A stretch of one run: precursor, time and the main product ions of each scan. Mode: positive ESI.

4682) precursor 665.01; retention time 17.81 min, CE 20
**Top (>50%)** 269.00 / 501.00
**High (20-50%)** 254.99 / 419.00 / 433.01 / 515.02 / 665.01
**Mid (5-20%)** 105.00 / 187.00 / 270.01 / 336.99 / 351.01 / 502.01 / 516.02 / 583.00
**Low (<5%)** 434.02 / 597.02

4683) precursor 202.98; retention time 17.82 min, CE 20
**Top (>50%)** 105.00

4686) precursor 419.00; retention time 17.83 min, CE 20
**Top (>50%)** 105.00
**High (20-50%)** 187.00 / 254.99 / 269.00
**Mid (5-20%)** 90.98 / 172.99
**Low (<5%)** 106.00 / 255.99 / 270.01

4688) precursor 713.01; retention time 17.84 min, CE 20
**Top (>50%)** 269.01 / 433.01 / 515.02
**High (20-50%)** 501.00
**Mid (5-20%)** 105.00 / 187.00 / 254.99 / 351.01 / 419.00 / 434.01 / 502.01 / 516.02 / 583.00 / 597.02 / 665.01 / 679.02

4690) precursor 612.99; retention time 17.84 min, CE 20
**Top (>50%)** 269.00 / 284.98 / 448.99
**High (20-50%)** 202.97 / 530.99
**Mid (5-20%)** 187.00 / 433.01

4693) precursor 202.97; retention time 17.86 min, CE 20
**Top (>50%)** 105.00
**Mid (5-20%)** 120.97

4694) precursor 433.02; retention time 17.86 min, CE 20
**Top (>50%)** 105.00 / 187.00 / 269.00
**Low (<5%)** 106.00 / 188.00 / 270.01 / 351.01 / 433.01

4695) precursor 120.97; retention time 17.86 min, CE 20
**Top (>50%)** 81.03

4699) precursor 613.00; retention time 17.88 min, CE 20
**Top (>50%)** 284.98 / 448.99
**High (20-50%)** 202.97 / 269.00 / 530.99
**Mid (5-20%)** 120.97 / 286.98 / 433.01 / 515.01 / 613.00

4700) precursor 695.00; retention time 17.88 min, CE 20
**Top (>50%)** 269.00 / 284.98 / 530.99
**High (20-50%)** 366.98 / 433.01 / 448.99 / 515.02 / 695.00

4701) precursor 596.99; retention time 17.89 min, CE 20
**Top (>50%)** 269.00
**High (20-50%)** 187.00 / 433.01 / 515.02
**Mid (5-20%)** 105.00 / 270.01 / 351.01 / 516.02 / 597.02
**Low (<5%)** 188.00 / 271.01 / 434.02 / 435.02

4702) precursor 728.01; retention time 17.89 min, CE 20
**Top (>50%)** 269.01 / 284.98 / 433.01 / 515.01
**High (20-50%)** 187.00 / 448.98 / 530.99 / 597.02

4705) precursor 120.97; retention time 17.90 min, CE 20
**Top (>50%)** 81.04

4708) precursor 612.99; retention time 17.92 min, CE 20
**Top (>50%)** 284.98 / 448.99
**High (20-50%)** 202.98 / 269.01 / 530.99
**Mid (5-20%)** 105.00 / 120.97 / 187.00 / 285.98 / 286.98 / 366.98 / 433.01 / 449.99 / 515.02

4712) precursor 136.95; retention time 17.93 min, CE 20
**Top (>50%)** 81.03

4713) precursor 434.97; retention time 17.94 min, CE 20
**Top (>50%)** 105.00 / 187.00 / 269.00
**Low (<5%)** 106.00 / 120.97 / 188.00 / 270.01 / 271.01 / 351.01 / 433.01

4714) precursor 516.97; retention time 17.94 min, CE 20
**Top (>50%)** 105.00 / 187.00 / 269.00
**High (20-50%)** 433.01
**Mid (5-20%)** 270.01 / 351.01 / 434.01 / 515.02
**Low (<5%)** 106.00 / 120.97 / 188.00 / 202.97 / 271.01 / 284.98 / 352.01 / 435.02

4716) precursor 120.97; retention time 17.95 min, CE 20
**Top (>50%)** 81.03

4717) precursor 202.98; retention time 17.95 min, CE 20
**Top (>50%)** 105.00 / 120.97

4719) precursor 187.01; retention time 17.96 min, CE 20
**Top (>50%)** 105.00
**Low (<5%)** 106.00

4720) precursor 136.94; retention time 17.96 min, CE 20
**Top (>50%)** 81.03

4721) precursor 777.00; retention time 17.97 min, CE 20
**Top (>50%)** 284.98 / 448.99 / 530.99 / 613.00
**High (20-50%)** 269.00 / 366.98 / 433.01 / 515.02 / 695.00 / 777.00
**Mid (5-20%)** 351.01 / 449.99 / 532.99 / 597.02 / 613.99

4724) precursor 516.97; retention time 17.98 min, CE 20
**Top (>50%)** 187.00 / 269.00
**High (20-50%)** 105.00 / 433.01
**Mid (5-20%)** 270.01 / 351.01 / 515.02
**Low (<5%)** 106.00 / 120.97 / 188.00 / 202.97 / 270.96 / 271.01 / 284.98 / 352.01 / 434.02 / 434.97 / 435.01

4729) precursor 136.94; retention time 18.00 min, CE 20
**Top (>50%)** 81.03

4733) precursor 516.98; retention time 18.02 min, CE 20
**Top (>50%)** 187.00 / 269.00
**High (20-50%)** 105.00 / 433.01
**Mid (5-20%)** 270.01 / 284.98 / 351.01 / 515.02
**Low (<5%)** 120.97 / 188.00 / 202.98 / 254.99 / 270.96 / 271.01 / 434.02 / 434.97 / 435.02 / 448.98

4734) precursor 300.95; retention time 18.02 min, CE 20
**Top (>50%)** 136.95
**Mid (5-20%)** 138.94 / 218.95

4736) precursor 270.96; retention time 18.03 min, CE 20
**Top (>50%)** 105.00
**Mid (5-20%)** 187.00
**Low (<5%)** 106.00

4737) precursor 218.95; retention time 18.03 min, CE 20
**Top (>50%)** 136.95
**High (20-50%)** 105.00
**Mid (5-20%)** 138.94

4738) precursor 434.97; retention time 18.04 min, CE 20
**Top (>50%)** 105.00 / 187.00 / 269.00
**Mid (5-20%)** 270.01
**Low (<5%)** 106.00 / 120.97 / 188.00 / 202.98 / 270.96 / 271.01 / 284.98 / 351.01 / 433.01

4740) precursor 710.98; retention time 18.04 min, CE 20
**Top (>50%)** 284.98 / 300.95 / 546.96
**High (20-50%)** 269.00 / 366.98 / 382.96 / 433.01 / 448.99 / 464.96 / 515.02 / 530.99 / 710.97
**Mid (5-20%)** 136.95 / 218.95 / 285.98 / 500.99

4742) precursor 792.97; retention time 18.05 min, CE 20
**Top (>50%)** 284.98 / 300.95 / 433.01 / 448.99 / 464.96 / 530.99 / 546.96 / 628.97 / 792.97
**High (20-50%)** 269.00 / 366.98 / 382.96 / 515.02 / 612.99

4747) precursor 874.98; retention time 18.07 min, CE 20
**Top (>50%)** 448.99 / 464.96 / 530.99 / 546.97
**High (20-50%)** 300.95 / 382.96 / 515.02 / 710.97 / 874.97

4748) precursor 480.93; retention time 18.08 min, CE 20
**Top (>50%)** 105.00 / 136.95 / 187.00 / 269.00 / 284.98
**High (20-50%)** 120.97 / 202.97 / 218.95 / 300.95 / 316.93
**Mid (5-20%)** 138.94 / 433.01 / 448.99

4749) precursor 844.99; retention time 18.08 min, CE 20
**Top (>50%)** 433.01 / 515.02
**High (20-50%)** 269.00 / 284.98 / 448.99 / 516.01 / 516.97 / 530.99 / 597.02 / 679.02 / 843.03
**Mid (5-20%)** 351.00 / 680.98 / 844.98

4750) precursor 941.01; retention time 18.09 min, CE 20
**Top (>50%)** 448.99 / 530.99 / 612.99 / 941.00

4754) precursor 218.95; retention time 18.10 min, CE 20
**Top (>50%)** 136.95
**Mid (5-20%)** 138.94

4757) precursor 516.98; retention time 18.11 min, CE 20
**Top (>50%)** 187.00 / 269.00
**High (20-50%)** 105.00 / 433.01
**Mid (5-20%)** 120.97 / 202.97 / 270.01 / 270.96 / 284.98 / 351.01 / 434.01 / 515.01
**Low (<5%)** 136.94 / 188.00 / 254.99 / 352.97 / 434.97 / 448.99

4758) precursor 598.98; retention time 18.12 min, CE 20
**Top (>50%)** 269.00 / 433.01
**High (20-50%)** 187.00 / 515.02
**Mid (5-20%)** 105.00 / 120.97 / 202.98 / 270.01 / 270.96 / 284.98 / 351.01 / 434.02 / 434.97 / 448.99 / 516.02 / 516.97
**Low (<5%)** 136.95 / 597.02

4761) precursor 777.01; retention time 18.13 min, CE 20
**Top (>50%)** 284.98 / 448.99 / 530.99 / 613.00
**High (20-50%)** 269.01 / 300.95 / 366.98 / 433.01 / 777.00
**Mid (5-20%)** 450.95 / 450.99 / 464.96 / 515.02 / 546.96 / 614.00 / 614.95 / 695.00

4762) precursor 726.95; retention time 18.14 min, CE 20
**Top (>50%)** 284.98 / 300.95 / 448.99 / 464.96 / 546.96 / 562.94
**High (20-50%)** 269.00 / 382.96 / 515.01 / 530.99

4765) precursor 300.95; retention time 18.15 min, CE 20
**Top (>50%)** 136.95
**Mid (5-20%)** 120.97 / 138.94 / 218.95
**Low (<5%)** 137.95

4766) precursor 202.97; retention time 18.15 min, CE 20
**Top (>50%)** 120.97
**High (20-50%)** 105.00

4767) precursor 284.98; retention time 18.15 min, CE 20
**Top (>50%)** 120.97
**Mid (5-20%)** 105.00 / 122.97 / 136.95 / 202.98

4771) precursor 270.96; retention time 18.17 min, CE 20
**Top (>50%)** 105.00
**Mid (5-20%)** 187.00
**Low (<5%)** 106.00 / 120.97

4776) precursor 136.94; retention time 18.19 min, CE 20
**Top (>50%)** 81.03

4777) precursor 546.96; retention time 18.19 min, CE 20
**Top (>50%)** 136.95 / 284.98 / 300.95
**High (20-50%)** 120.97 / 202.97 / 218.95 / 382.96 / 448.98 / 464.96
**Mid (5-20%)** 138.94 / 187.00 / 269.01 / 286.94 / 302.95 / 366.98 / 465.96 / 466.96 / 546.97

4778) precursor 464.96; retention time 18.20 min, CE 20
**Top (>50%)** 136.95
**High (20-50%)** 218.95 / 300.95
**Mid (5-20%)** 120.97 / 138.94 / 202.98 / 284.98 / 302.95
**Low (<5%)** 269.01 / 286.98 / 301.96 / 382.96

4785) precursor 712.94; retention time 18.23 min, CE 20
**Top (>50%)** 284.98 / 300.95 / 464.96 / 546.97
**High (20-50%)** 286.94 / 366.98 / 382.96 / 448.99 / 530.99 / 532.95 / 547.96 / 548.92 / 548.97
**Mid (5-20%)** 710.97

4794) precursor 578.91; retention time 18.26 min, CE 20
**Top (>50%)** 136.95
**High (20-50%)** 138.94 / 202.98 / 218.95 / 269.01 / 284.98 / 300.95 / 316.93 / 480.94

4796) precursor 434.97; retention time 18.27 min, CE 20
**Top (>50%)** 105.00 / 187.00 / 269.01
**High (20-50%)** 120.97 / 270.96 / 284.98
**Mid (5-20%)** 136.95 / 188.96 / 202.97 / 270.01

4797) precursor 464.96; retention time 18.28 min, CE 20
**Top (>50%)** 136.95
**High (20-50%)** 218.95 / 300.95
**Mid (5-20%)** 120.97 / 138.94 / 202.97 / 284.98 / 302.95
**Low (<5%)** 122.93 / 220.95 / 301.96 / 302.91 / 382.96

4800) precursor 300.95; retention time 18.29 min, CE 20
**Top (>50%)** 136.95
**Mid (5-20%)** 138.94
**Low (<5%)** 120.97 / 122.93 / 137.95 / 218.95

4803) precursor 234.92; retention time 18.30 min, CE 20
**Top (>50%)** 136.95

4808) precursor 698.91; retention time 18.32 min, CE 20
**Top (>50%)** 218.95 / 270.96 / 284.98 / 286.94 / 300.95 / 450.94 / 532.95 / 546.96

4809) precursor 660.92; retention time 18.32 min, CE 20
**Top (>50%)** 136.95 / 218.95 / 300.95 / 316.93
**High (20-50%)** 284.98 / 480.94

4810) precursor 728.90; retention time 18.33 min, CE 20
**Top (>50%)** 300.95 / 316.93
**High (20-50%)** 136.94 / 284.98 / 464.96 / 562.94

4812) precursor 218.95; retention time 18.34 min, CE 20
**Top (>50%)** 136.95
**Mid (5-20%)** 98.98 / 120.97 / 138.94

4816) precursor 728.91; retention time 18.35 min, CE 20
**Top (>50%)** 300.95
**High (20-50%)** 136.94 / 316.93 / 464.96 / 562.94

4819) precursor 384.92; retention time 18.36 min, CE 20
**Top (>50%)** 136.95
**Mid (5-20%)** 120.97 / 122.93 / 138.94 / 202.97 / 218.95 / 284.98 / 300.95

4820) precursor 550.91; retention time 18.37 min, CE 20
**Top (>50%)** 136.95 / 218.95
**High (20-50%)** 122.93 / 138.94 / 284.98 / 286.94 / 300.95
**Mid (5-20%)** 302.91 / 302.95 / 316.93 / 450.95

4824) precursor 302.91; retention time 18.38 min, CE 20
**Top (>50%)** 136.95
**Mid (5-20%)** 120.97 / 122.93 / 138.94
**Low (<5%)** 218.95

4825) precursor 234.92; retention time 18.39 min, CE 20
**Top (>50%)** 136.95

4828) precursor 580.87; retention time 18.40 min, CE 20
**Top (>50%)** 136.95 / 300.95 / 316.92
**High (20-50%)** 218.95 / 480.93

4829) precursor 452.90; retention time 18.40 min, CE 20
**Top (>50%)** 136.94
**High (20-50%)** 122.93 / 286.94 / 300.95
**Mid (5-20%)** 120.97 / 138.94 / 218.95

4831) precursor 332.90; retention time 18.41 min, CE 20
**Top (>50%)** 136.95

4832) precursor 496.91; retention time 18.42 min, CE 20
**Top (>50%)** 136.95
**High (20-50%)** 218.95 / 234.92 / 316.93

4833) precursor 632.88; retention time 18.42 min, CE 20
**Top (>50%)** 136.95 / 218.95 / 286.94 / 300.95

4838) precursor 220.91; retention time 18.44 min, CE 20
**Top (>50%)** 136.95
**High (20-50%)** 138.94

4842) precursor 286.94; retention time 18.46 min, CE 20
**Top (>50%)** 120.97
**High (20-50%)** 122.93 / 136.94
**Mid (5-20%)** 105.00

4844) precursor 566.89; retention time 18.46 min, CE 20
**Top (>50%)** 136.95
**High (20-50%)** 302.91

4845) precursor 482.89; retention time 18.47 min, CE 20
**Top (>50%)** 136.94
**High (20-50%)** 218.95
**Mid (5-20%)** 122.93 / 138.94 / 300.96 / 316.92

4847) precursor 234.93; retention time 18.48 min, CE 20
**Top (>50%)** 136.94

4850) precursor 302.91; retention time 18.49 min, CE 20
**Top (>50%)** 136.95
**Mid (5-20%)** 122.93 / 138.94

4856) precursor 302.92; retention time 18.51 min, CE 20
**Top (>50%)** 136.95
**Mid (5-20%)** 122.93 / 138.94

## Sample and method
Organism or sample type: Homo sapiens
Mass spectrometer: Bruker Impact II QqTOF
Clinical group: compensated NAFLD-related cirrhosis
Material: serum
Method: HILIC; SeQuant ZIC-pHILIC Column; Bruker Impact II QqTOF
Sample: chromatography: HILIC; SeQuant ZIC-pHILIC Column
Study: Cirrhosis-related metabolomics study
Accession: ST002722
